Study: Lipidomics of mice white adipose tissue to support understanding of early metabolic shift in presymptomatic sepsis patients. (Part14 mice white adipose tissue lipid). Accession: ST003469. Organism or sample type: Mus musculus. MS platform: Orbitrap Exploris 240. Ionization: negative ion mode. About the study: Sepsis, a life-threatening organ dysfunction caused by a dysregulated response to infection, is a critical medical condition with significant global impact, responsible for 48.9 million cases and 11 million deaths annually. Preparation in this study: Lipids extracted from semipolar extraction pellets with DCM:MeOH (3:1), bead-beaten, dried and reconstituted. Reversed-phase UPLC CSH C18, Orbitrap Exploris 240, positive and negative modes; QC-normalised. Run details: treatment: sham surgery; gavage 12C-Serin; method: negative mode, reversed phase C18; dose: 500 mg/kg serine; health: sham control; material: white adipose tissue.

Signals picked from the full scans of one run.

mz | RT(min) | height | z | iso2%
215.868 | 16.42 | 2.1e5 | - | -
209.834 | 16.42 | 1.3e5 | - | -
493.242 | 16.42 | 1.2e5 | - | -
303.939 | 16.78 | 1.1e5 | - | -
919.708 | 16.85 | 1.0e5 | 1 | 37
502.138 | 17.88 | 2.0e5 | - | -
377.273 | 17.95 | 1.2e5 | - | -
263.889 | 18.94 | 2.1e5 | - | -
494.106 | 18.96 | 1.2e5 | - | -
492.109 | 19.01 | 1.3e5 | - | -
421.226 | 19.14 | 1.2e5 | - | -
393.171 | 19.34 | 1.0e5 | - | -
231.932 | 19.36 | 2.3e5 | - | -
305.936 | 19.39 | 9.7e4 | - | -
303.939 | 19.59 | 1.3e5 | - | -
544.185 | 19.59 | 1.1e5 | - | -
271.921 | 19.65 | 1.4e5 | - | -
299.919 | 19.71 | 1.1e5 | - | -
512.166 | 19.90 | 1.2e5 | - | -
323.909 | 19.97 | 1.1e5 | - | -
379.156 | 20.00 | 9.4e4 | - | -
333.938 | 20.14 | 2.2e5 | - | -
296.890 | 20.37 | 1.0e5 | - | -
469.913 | 20.45 | 1.4e5 | - | -
673.874 | 20.45 | 9.9e4 | - | -
401.925 | 20.46 | 1.7e5 | - | -
394.891 | 20.60 | 1.1e5 | - | -
265.951 | 20.61 | 1.9e5 | - | -
605.888 | 20.61 | 1.2e5 | - | -
313.968 | 20.63 | 1.0e5 | - | -
537.901 | 20.70 | 1.3e5 | - | -
240.929 | 20.71 | 9.4e4 | - | -
306.919 | 20.88 | 3.2e5 | - | -
435.894 | 20.89 | 1.2e5 | 1 | -
367.906 | 20.94 | 2.2e5 | - | -
238.932 | 20.97 | 3.1e5 | - | -
374.906 | 20.97 | 2.2e5 | - | -
503.881 | 20.97 | 1.5e5 | - | -
308.917 | 20.97 | 1.4e5 | - | -
442.894 | 20.98 | 2.2e5 | - | -
217.865 | 20.98 | 1.8e5 | - | -
352.911 | 20.98 | 1.1e5 | - | -
580.866 | 20.98 | 9.0e4 | - | -
510.881 | 20.99 | 2.6e5 | - | -
578.869 | 20.99 | 2.4e5 | - | -
646.856 | 20.99 | 2.1e5 | - | -
782.830 | 20.99 | 1.2e5 | - | -
512.879 | 20.99 | 8.8e4 | - | -
371.901 | 21.00 | 5.8e5 | - | -
575.863 | 21.00 | 2.5e5 | - | -
711.837 | 21.00 | 2.4e5 | - | -
239.949 | 21.00 | 2.1e5 | - | -
488.828 | 21.00 | 1.6e5 | - | -
714.843 | 21.00 | 1.6e5 | - | -
795.798 | 21.00 | 1.2e5 | - | -
624.803 | 21.00 | 1.1e5 | - | -
915.801 | 21.00 | 1.1e5 | - | -
410.812 | 21.00 | 1.1e5 | - | -
909.782 | 21.00 | 9.7e4 | - | -
379.931 | 21.00 | 9.4e4 | - | -
439.888 | 21.01 | 4.3e5 | - | -
643.850 | 21.01 | 3.7e5 | - | -
430.928 | 21.01 | 3.6e5 | 1 | 17
507.876 | 21.01 | 2.9e5 | - | -
779.825 | 21.01 | 2.5e5 | 1 | -
343.995 | 21.01 | 2.4e5 | - | -
770.865 | 21.01 | 2.4e5 | 1 | -
838.852 | 21.01 | 2.0e5 | - | -
212.911 | 21.01 | 1.5e5 | - | -
847.812 | 21.01 | 1.5e5 | - | -
556.816 | 21.01 | 1.5e5 | - | -
757.831 | 21.01 | 1.4e5 | - | -
689.845 | 21.01 | 1.4e5 | - | -
296.951 | 21.01 | 1.1e5 | - | -
850.817 | 21.01 | 1.1e5 | - | -
961.793 | 21.01 | 9.9e4 | - | -
727.812 | 21.01 | 9.6e4 | - | -
203.074 | 21.01 | 9.3e4 | - | -
662.832 | 21.01 | 8.9e4 | - | -
640.840 | 21.01 | 8.9e4 | - | -
825.819 | 21.01 | 8.8e4 | - | -
912.789 | 21.01 | 8.8e4 | - | -
656.885 | 21.02 | 7.3e5 | 1 | -
724.872 | 21.02 | 5.7e5 | 1 | 9
792.859 | 21.02 | 4.5e5 | 1 | -
566.903 | 21.02 | 4.4e5 | 1 | -
536.884 | 21.02 | 4.2e5 | - | -
672.858 | 21.02 | 4.0e5 | - | -
860.847 | 21.02 | 3.6e5 | - | -
634.890 | 21.02 | 3.4e5 | 1 | 20
702.877 | 21.02 | 2.9e5 | 1 | 22
922.816 | 21.02 | 2.1e5 | 1 | -
876.821 | 21.02 | 2.0e5 | - | -
928.835 | 21.02 | 1.9e5 | - | -
996.822 | 21.02 | 1.6e5 | - | -
990.803 | 21.02 | 1.6e5 | - | -
944.808 | 21.02 | 1.4e5 | - | -
848.812 | 21.02 | 1.4e5 | - | -
594.843 | 21.02 | 1.2e5 | - | -
1058.791 | 21.02 | 1.2e5 | - | -
756.821 | 21.02 | 1.1e5 | - | -
916.799 | 21.02 | 1.0e5 | - | -
894.805 | 21.02 | 1.0e5 | - | -
977.766 | 21.02 | 9.8e4 | - | -
844.802 | 21.02 | 9.4e4 | - | -
776.816 | 21.02 | 8.8e4 | - | -
852.819 | 21.02 | 8.7e4 | - | -
582.880 | 21.03 | 5.8e5 | - | -
514.893 | 21.03 | 5.2e5 | 1 | -
650.867 | 21.03 | 4.8e5 | 1 | -
604.871 | 21.03 | 4.5e5 | - | -
498.915 | 21.03 | 3.6e5 | 1 | -
786.841 | 21.03 | 3.5e5 | 1 | -
203.087 | 21.03 | 3.5e5 | - | -
740.846 | 21.03 | 3.4e5 | - | -
468.896 | 21.03 | 3.0e5 | - | -
808.833 | 21.03 | 2.8e5 | 1 | 16
854.828 | 21.03 | 2.7e5 | 1 | -
734.828 | 21.03 | 2.1e5 | 1 | 23
666.841 | 21.03 | 1.9e5 | - | -
802.816 | 21.03 | 1.8e5 | 1 | -
400.909 | 21.03 | 1.6e5 | - | -
1012.795 | 21.03 | 1.3e5 | - | -
764.847 | 21.03 | 1.2e5 | - | -
906.839 | 21.03 | 1.2e5 | - | -
892.794 | 21.03 | 1.2e5 | 1 | -
798.807 | 21.03 | 1.0e5 | - | -
934.784 | 21.03 | 1.0e5 | - | -
824.808 | 21.03 | 1.0e5 | - | -
1126.778 | 21.03 | 9.8e4 | - | -
612.896 | 21.03 | 9.4e4 | - | -
1006.779 | 21.03 | 9.3e4 | 1 | -
960.783 | 21.03 | 8.9e4 | - | -
688.834 | 21.03 | 8.8e4 | - | -
950.761 | 21.03 | 8.8e4 | - | -
378.918 | 21.04 | 6.9e5 | - | -
718.854 | 21.04 | 4.2e5 | 1 | -
446.905 | 21.04 | 4.0e5 | - | -
598.854 | 21.04 | 2.2e5 | - | -
870.803 | 21.04 | 1.6e5 | - | -
730.822 | 21.04 | 1.5e5 | - | -
332.922 | 21.04 | 1.2e5 | - | -
866.798 | 21.04 | 1.1e5 | - | -
394.891 | 21.04 | 9.9e4 | - | -
462.879 | 21.04 | 9.5e4 | - | -
996.757 | 21.04 | 9.4e4 | - | -
526.866 | 21.04 | 8.7e4 | - | -
310.931 | 21.05 | 4.0e5 | - | -
696.860 | 21.05 | 1.3e5 | - | -
938.790 | 21.05 | 1.1e5 | - | -
832.835 | 21.05 | 1.1e5 | - | -
628.873 | 21.06 | 1.7e5 | - | -
322.904 | 21.06 | 1.6e5 | - | -
712.837 | 21.06 | 1.5e5 | - | -
841.794 | 21.06 | 9.7e4 | - | -
560.886 | 21.07 | 1.5e5 | - | -
254.917 | 21.07 | 1.5e5 | - | -
530.867 | 21.07 | 1.3e5 | - | -
420.841 | 21.09 | 2.9e5 | - | -
352.853 | 21.09 | 1.8e5 | - | -
644.850 | 21.14 | 1.6e5 | 1 | -
424.911 | 21.15 | 1.6e5 | - | -
492.898 | 21.15 | 1.4e5 | 1 | -
576.863 | 21.16 | 2.1e5 | - | -
272.959 | 21.17 | 1.2e5 | - | -
622.856 | 21.17 | 1.0e5 | - | -
618.786 | 21.17 | 9.8e4 | - | -
356.923 | 21.17 | 9.6e4 | - | -
252.927 | 21.19 | 9.9e4 | - | -
706.821 | 21.21 | 1.3e5 | - | -
508.876 | 21.22 | 2.6e5 | - | -
225.798 | 21.22 | 9.3e4 | - | -
554.869 | 21.24 | 1.1e5 | - | -
638.833 | 21.31 | 1.9e5 | 1 | -
768.791 | 21.33 | 1.1e5 | - | -
486.881 | 21.35 | 1.1e5 | - | -
